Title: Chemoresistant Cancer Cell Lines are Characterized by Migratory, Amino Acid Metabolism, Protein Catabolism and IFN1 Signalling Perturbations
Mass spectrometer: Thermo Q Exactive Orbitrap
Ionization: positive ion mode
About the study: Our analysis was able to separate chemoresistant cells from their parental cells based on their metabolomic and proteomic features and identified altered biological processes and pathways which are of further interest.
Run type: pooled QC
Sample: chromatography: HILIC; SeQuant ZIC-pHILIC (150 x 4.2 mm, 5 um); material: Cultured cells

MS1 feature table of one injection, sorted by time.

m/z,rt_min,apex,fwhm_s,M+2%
105.0336,7.13,4.2e6,3,-
252.1443,7.13,3.9e6,4,-
146.0597,7.13,3.8e6,4,-
235.1179,7.13,3.7e6,4,-
91.0544,7.13,2.7e6,5,-
217.1071,7.13,2.7e6,5,-
372.2496,7.13,2.4e6,4,-
118.0652,7.13,2.2e6,5,-
188.1281,7.13,2.1e6,3,-
478.1137,7.13,2.1e6,3,-
304.2999,7.13,2.1e6,29,-
172.0968,7.13,2.0e6,4,-
371.2654,7.13,2.0e6,5,-
160.0969,7.13,1.9e6,6,-
380.1737,7.13,1.9e6,4,-
273.0909,7.13,1.7e6,5,-
116.0707,7.13,1.1e6,17,-
275.1058,7.13,1.0e6,5,-
150.0584,7.14,4.0e6,4,-
599.4015,7.14,3.4e6,45,-
168.0897,7.14,3.3e6,5,-
114.0551,7.14,2.2e6,6,-
237.1343,7.14,2.0e6,4,-
393.2609,7.14,1.8e6,4,-
247.1079,7.14,1.7e6,5,-
161.0921,7.14,1.6e6,8,-
138.0550,7.14,1.5e6,4,-
526.3730,7.14,1.4e6,5,-
362.0169,7.14,1.2e6,6,-
226.0037,7.14,1.1e6,4,-
85.0285,7.16,2.4e6,6,-
290.1019,7.16,2.3e6,7,-
199.9881,7.16,1.8e6,6,-
97.0398,7.16,1.5e6,4,-
139.0979,7.16,1.2e6,6,-
503.7145,7.17,8.8e5,23,-
252.1092,7.19,2.9e6,7,-
131.0162,7.19,1.7e6,8,-
747.6079,7.19,1.0e6,17,-
187.0967,7.19,8.7e5,12,-
